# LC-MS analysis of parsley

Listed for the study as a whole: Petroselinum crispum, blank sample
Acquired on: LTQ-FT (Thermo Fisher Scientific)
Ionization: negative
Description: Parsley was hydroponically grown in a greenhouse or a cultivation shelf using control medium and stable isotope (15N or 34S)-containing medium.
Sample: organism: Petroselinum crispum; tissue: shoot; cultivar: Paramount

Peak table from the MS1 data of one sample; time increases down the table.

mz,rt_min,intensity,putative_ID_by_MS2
641.3013,43.88,2.2e5,
859.4184,43.88,1.7e5,
857.4033,43.88,1.5e5,
501.2362,43.88,1.5e5,
595.2237,43.88,5.5e4,
581.3184,43.88,4.0e4,
583.3343,43.88,3.2e4,
535.3126,43.88,3.1e4,
791.2639,43.88,1.7e4,
695.3497,44.15,1.6e5,
665.3003,44.15,5.2e4,
625.3081,44.15,3.1e4,
497.1669,44.45,6.4e5,C23H29O12-
465.2703,44.45,2.0e5,
371.1716,44.45,7.6e4,
945.4216,44.45,7.0e4,
433.1137,44.45,4.8e4,
431.1560,44.75,6.0e5,
349.1130,44.75,2.4e5,
579.1356,44.75,2.4e5,
375.1664,44.75,1.2e5,
761.2611,44.75,8.8e4,
1019.4583,44.75,7.4e4,
625.1402,44.75,3.7e4,
857.1969,44.75,3.6e4,
581.1505,44.75,3.1e4,
537.3275,44.75,2.9e4,
639.2819,44.75,2.0e4,
667.3130,44.75,1.5e4,
373.1871,45.05,1.9e5,
509.2238,45.05,1.8e5,
417.1775,45.05,9.1e4,
943.4083,45.05,6.2e4,
419.1926,45.05,5.4e4,
729.3879,45.05,4.1e4,
331.1766,45.05,3.0e4,
549.2551,45.35,5.3e5,
811.1929,45.35,4.2e5,
503.2501,45.35,3.3e5,
615.1923,45.35,2.9e5,C27H35O16-
487.1824,45.35,2.0e5,
697.3650,45.35,1.5e5,
767.2064,45.35,7.3e4,
1017.4418,45.35,5.9e4,
699.3766,45.35,4.7e4,
975.4729,45.35,3.6e4,
387.1664,45.66,1.2e6,
433.1721,45.66,2.0e5,
567.3398,45.66,1.2e5,
345.1558,45.66,9.0e4,
425.1464,45.66,7.5e4,
633.2366,45.66,4.6e4,
469.1351,45.94,1.3e7,C21H25O12-
411.0936,45.94,2.8e6,
1104.9803,45.94,3.9e4,
161.0459,45.94,1.8e4,
1127.2867,46.19,2.9e6,
269.0458,46.19,9.1e4,
563.1405,46.46,7.9e6,C26H27O14-
609.1458,46.46,2.1e6,
383.1348,46.46,2.1e5,
465.1984,46.46,2.1e5,
769.3836,46.46,5.6e4,
480.4384,46.46,3.5e4,
591.2662,46.85,1.1e5,
593.1508,47.12,4.9e6,C27H29O15-
665.1354,47.12,6.2e5,
621.1458,47.12,3.4e5,
489.1971,47.12,2.1e5,
843.4222,47.12,2.1e5,
841.4090,47.12,6.1e4,
697.1587,47.12,4.5e4,
181.0719,47.12,3.7e4,
565.3232,47.12,3.1e4,
179.0557,47.12,1.0e4,
667.1506,47.42,2.5e5,
419.1924,47.42,2.2e5,
623.1611,47.42,1.2e5,
547.2772,47.42,5.8e4,
783.3675,47.42,4.8e4,
371.1709,48.00,1.4e5,C18H27O8-
929.4227,48.00,1.2e5,
605.3243,48.26,2.0e4,
1299.2830,48.59,1.2e7,
605.1506,48.59,8.3e6,C28H29O15-
649.1399,48.59,8.1e6,
974.2133,48.59,1.7e6,
269.0459,48.59,7.3e4,
1329.2965,49.17,1.5e6,
1344.3046,49.17,3.6e5,
371.1711,49.17,1.4e5,
679.1507,49.43,7.3e6,C30H31O18-
635.1613,49.43,4.0e6,
637.1701,49.43,4.1e5,
299.0560,49.43,1.7e5,
491.2140,49.73,2.1e5,
593.1503,49.73,1.3e5,
735.1407,50.01,1.0e7,
511.1469,50.01,1.6e5,
493.2292,50.24,4.5e5,
447.2242,50.24,4.2e5,
413.2183,50.24,6.1e4,
607.3347,50.24,3.8e4,
608.1642,50.24,3.7e4,
649.2955,50.24,1.6e4,
681.3696,50.54,1.6e5,
269.0459,50.80,2.9e6,C15H9O5-
473.1091,50.80,1.6e6,
765.1515,50.80,5.6e5,
553.2132,50.80,9.7e4,
373.1870,50.80,3.5e4,
191.0563,50.80,2.4e4,
489.1980,51.13,1.3e5,
443.1922,51.13,9.7e4,
597.1825,51.13,7.7e4,
679.3541,51.13,4.5e4,
299.0562,51.40,1.1e6,
677.1722,51.40,5.7e5,
635.2561,51.40,3.6e5,
1197.2563,51.40,1.9e5,
284.0328,51.40,8.0e4,
481.2290,51.40,7.1e4,
1227.2664,51.40,5.3e4,
634.1867,51.40,2.7e4,
547.1099,51.70,1.1e6,C25H23O14-
503.1194,51.70,1.0e6,C24H23O12-
577.2150,51.70,7.6e4,
549.1179,51.70,7.2e4,
767.3700,51.70,5.1e4,
1121.2732,51.70,4.1e4,
647.2863,51.70,3.1e4,
839.3884,51.70,2.7e4,
574.2575,51.70,1.8e4,
994.2894,51.70,1.8e4,
693.3277,51.70,1.4e4,
533.2943,51.70,1.3e4,
413.1456,52.00,1.2e5,
995.3372,52.00,5.2e4,
575.2708,52.00,5.0e4,
605.1510,52.29,1.6e6,C28H29O15-
493.2290,52.29,1.1e6,
447.2239,52.29,1.0e6,C21H35O10-
651.1538,52.29,3.2e5,
647.1602,52.29,2.5e5,
587.1403,52.29,1.0e5,
483.1996,52.29,4.2e4,
531.2796,52.29,1.7e4,
693.1668,52.59,6.5e5,
423.2237,52.59,3.2e5,C19H35O10-
469.2295,52.59,1.6e5,
610.1597,52.59,3.9e4,
441.2502,52.59,1.8e4,
545.1298,52.59,1.7e4,
765.3535,52.59,1.4e4,
883.2302,52.88,2.6e5,
559.1462,52.88,8.6e4,
1207.2786,52.88,7.2e4,
681.1666,52.88,1.9e4,
485.2361,52.88,1.8e4,
752.1910,53.19,1.1e5,
847.2310,53.19,1.0e5,
919.2849,53.19,2.8e4,
662.2721,53.19,9.6e3,
449.2756,53.49,8.2e4,C22H41O9-
631.2385,53.49,3.8e4,
649.3024,53.49,1.7e4,
457.2451,53.49,1.3e4,
503.2471,53.49,1.1e4,
501.2328,53.49,1.1e4,
633.1455,53.80,6.0e5,C29H29O16-
589.1560,53.80,4.2e5,C28H29O14-
691.2624,53.80,9.9e3,
583.1677,53.80,9.8e3,
969.2288,54.10,9.8e4,
573.2555,54.10,6.5e4,
685.3799,54.10,6.1e4,
982.3395,54.10,1.3e4,
863.3349,54.41,7.3e4,
573.1249,54.41,5.8e4,
529.1347,54.41,5.1e4,
877.2774,54.41,4.7e4,
803.2000,54.41,4.5e4,
487.2547,54.41,1.2e4,
968.3180,54.41,9.6e3,
951.3306,54.71,1.4e5,
531.2804,55.02,5.1e4,
1081.4122,55.29,2.4e5,
617.2618,55.29,5.6e4,
779.2190,55.29,4.0e4,
721.1771,55.59,1.1e5,
677.1856,55.59,3.1e4,
437.2403,55.59,1.6e4,
875.2597,55.59,1.2e4,
949.3338,55.90,1.4e5,
577.2867,55.90,1.3e5,
613.8780,55.90,2.9e4,
679.3534,56.13,3.4e4,
677.3344,56.13,9.7e3,
615.1712,56.69,2.6e7,C30H31O14-
1231.3458,56.69,9.0e6,
675.1933,56.69,1.1e5,
427.1403,56.69,9.9e4,
163.0596,56.69,1.3e4,
1173.3067,56.95,7.0e6,
1029.2670,56.95,1.6e6,
471.1300,56.95,1.5e6,C24H23O10-
943.2673,56.95,9.5e4,
649.9842,56.95,8.9e4,
307.0828,56.95,6.4e4,
944.2571,56.95,5.9e4,
409.2531,56.95,5.4e4,
557.3595,56.95,2.7e4,
1121.2710,56.95,1.7e4,
1115.2649,57.16,2.6e7,
557.1300,57.16,2.3e7,
513.1402,57.16,7.4e6,C26H25O11-
469.1513,57.16,3.9e5,
163.0402,57.16,3.4e5,
349.0930,57.16,3.3e5,
1115.7629,57.16,2.5e5,
111.4281,57.16,6.6e4,
556.9246,57.16,4.2e4,
832.2374,57.67,1.4e5,
471.1296,58.58,8.2e5,C24H23O10-
944.2689,58.58,4.9e4,
817.2553,58.58,3.7e4,
427.1402,58.58,2.9e4,
799.2451,58.58,2.7e4,
577.2867,58.58,1.1e4,
733.1979,58.87,9.0e5,
689.2077,58.87,5.1e5,
857.2490,58.87,7.3e4,
903.3067,58.87,4.1e4,
357.1918,58.87,3.3e4,
736.2090,58.87,2.6e4,
675.2631,59.18,1.3e4,
649.1404,59.48,3.4e5,
605.1511,59.48,2.6e5,C28H29O15-
933.3211,59.48,9.2e4,
191.0563,59.48,2.0e4,
1087.3082,59.79,4.0e4,
1174.3114,60.10,6.7e4,
982.3075,60.10,5.3e4,
615.6731,60.10,2.3e4,
307.1186,60.10,1.5e4,
859.2608,60.10,1.3e4,
841.2537,60.10,1.2e4,
1115.2654,60.40,3.1e5,
931.3242,60.40,1.9e4,
564.1551,60.74,2.2e4,
586.1501,60.74,2.0e4,
583.2575,60.74,1.1e4,
985.2689,60.74,9.4e3,
513.6420,61.39,1.8e4,
535.1350,61.39,9.5e3,
933.3375,61.73,4.5e4,
507.2726,61.73,1.4e4,
481.2569,62.08,1.8e4,
307.1192,62.39,1.1e4,
815.3677,63.01,1.1e4,
649.1402,63.32,2.2e5,
605.1507,63.32,1.8e5,C28H29O15-
1034.4900,63.63,1.4e5,
269.0458,63.63,1.2e5,C15H9O5-
1032.4928,63.63,6.7e4,
1341.3636,63.93,1.4e4,
1002.4816,64.25,5.2e4,
703.1661,64.56,7.1e4,
705.1778,64.56,2.5e4,
423.2517,64.56,1.7e4,
659.1767,64.56,1.7e4,
1034.4942,66.42,2.3e4,
1016.4813,66.74,4.9e4,
1014.4852,66.74,2.4e4,
1032.4934,66.74,9.4e3,
445.2355,67.05,1.0e4,
803.4057,67.36,8.7e4,
849.4107,67.36,4.8e4,
867.4214,67.36,2.2e4,
885.4247,67.68,1.1e4,
580.9636,67.68,1.0e4,
1063.5253,68.61,1.9e4,
1062.5204,69.56,3.9e4,
1060.5220,69.56,1.8e4,
641.3548,69.87,1.2e4,
613.3222,70.19,8.1e4,
659.3274,70.19,1.4e4,
289.1082,71.12,1.7e4,
923.3119,71.75,8.6e4,
1044.5123,71.75,1.2e4,
1064.5370,71.75,1.1e4,
1062.5292,71.75,9.7e3,
531.2805,73.32,6.8e5,
485.2798,73.32,1.9e5,
487.2851,73.32,1.1e4,
251.0713,73.58,2.7e6,
721.3627,73.58,2.8e5,
738.3552,73.58,6.7e4,
605.1504,74.16,1.8e5,C28H29O15-
649.1397,74.16,1.4e5,
486.2857,74.46,2.3e4,
474.2625,75.08,2.0e5,LPE 18:3; C23H42NO7P [M-H]-
905.3018,75.39,2.0e4,
641.3544,76.02,1.8e5,C33H53O12-
705.3703,76.02,1.5e4,
490.1301,76.02,1.2e4,
339.2000,76.02,1.2e4,
492.1266,76.02,1.1e4,
311.1689,76.02,1.0e4,
687.3595,76.34,4.7e4,
562.3153,76.65,2.2e5,
605.1512,76.65,1.4e5,C28H29O15-
649.1407,76.65,1.1e5,
483.2732,76.96,4.7e4,LPG 16:0; C22H45O9P [M-H]-
723.3796,77.90,5.9e4,
487.2906,78.20,2.5e4,
883.4304,78.20,1.3e4,
279.2331,78.52,1.1e5,
330.9799,78.52,1.6e4,
605.1515,79.14,1.4e5,C28H29O15-
649.1409,79.14,9.4e4,
709.3796,79.45,1.0e4,
476.2782,79.76,1.0e6,C23H44NO7P [M-H]-
279.2333,79.76,8.2e4,
853.4216,80.05,6.0e4,
824.5445,80.36,3.9e5,
822.5276,80.36,1.4e4,
564.3303,80.68,9.0e5,LPC 18:2; C26H50NO7P [M+HCOO]-
513.3074,81.30,1.0e5,
699.3812,81.30,7.2e4,
561.3195,81.30,2.7e4,
764.5233,81.61,1.4e4,
564.3302,82.23,1.0e6,
504.3097,82.23,1.6e5,C25H47NO7P-
279.2332,82.23,1.3e4,
885.4438,82.23,1.3e4,
709.2297,82.54,5.7e4,
784.4098,82.54,2.0e4,
782.4176,82.54,1.0e4,
693.3868,82.85,3.7e4,
739.3893,82.85,1.3e4,
431.2439,83.16,1.4e6,C25H35O6-
1210.7908,83.16,3.7e4,
453.2263,83.16,2.2e4,
722.4597,83.16,1.5e4,
285.2074,83.16,1.4e4,
886.4874,83.16,1.1e4,
370.2151,83.48,3.3e4,
630.9609,83.48,2.1e4,
452.2781,83.78,8.7e5,
255.2333,83.78,6.8e4,
709.3796,83.78,1.5e4,
311.1689,83.78,9.4e3,
737.4152,84.71,1.3e4,
783.4202,84.71,1.1e4,
887.4647,85.34,2.5e4,
796.4936,85.65,2.0e4,
478.2944,85.96,6.1e4,
483.2734,85.96,6.0e4,LPG 16:0; C22H45O9P [M-H]-
773.4338,85.96,5.7e4,
875.4642,85.96,2.5e4,
520.2688,86.28,4.7e4,
674.4043,86.28,3.1e4,
279.2334,86.28,2.3e4,
433.2362,86.28,1.5e4,
681.3871,86.59,6.9e4,
727.3904,86.59,1.2e4,
881.4520,86.59,1.2e4,
723.4317,86.90,1.6e4,
769.4380,86.90,1.1e4,
540.3306,87.22,1.5e6,C25H51NO9P-
255.2334,87.22,1.6e4,
743.4850,87.84,2.1e4,
730.9543,87.84,9.5e3,
830.5918,88.15,8.6e4,
566.3466,88.15,6.7e4,
819.5021,88.15,1.6e4,
816.5770,88.46,2.2e4,C44H83NO10P-
380.9769,88.46,1.8e4,
593.2744,88.78,2.0e4,
521.2185,88.78,2.0e4,
721.4231,88.78,1.5e4,
800.5445,89.09,3.3e4,
785.4338,89.72,2.9e4,
459.2755,89.72,2.6e4,
707.4010,89.72,9.9e3,
566.3466,90.03,1.1e5,C27H53NO9P-
506.3259,90.03,1.6e4,
801.5483,90.03,1.6e4,
745.5010,90.34,3.0e4,
695.4658,90.34,1.8e4,C39H68O8P-
674.4041,90.67,2.7e4,
671.4658,90.67,1.7e4,C37H68O8P-
820.5008,90.67,1.0e4,
947.5234,90.98,1.2e4,
447.2521,91.30,6.8e4,
753.4065,91.30,5.4e4,
650.4040,91.30,4.7e4,
279.2334,91.30,2.9e4,C18H31O2-
723.4344,91.61,1.8e4,
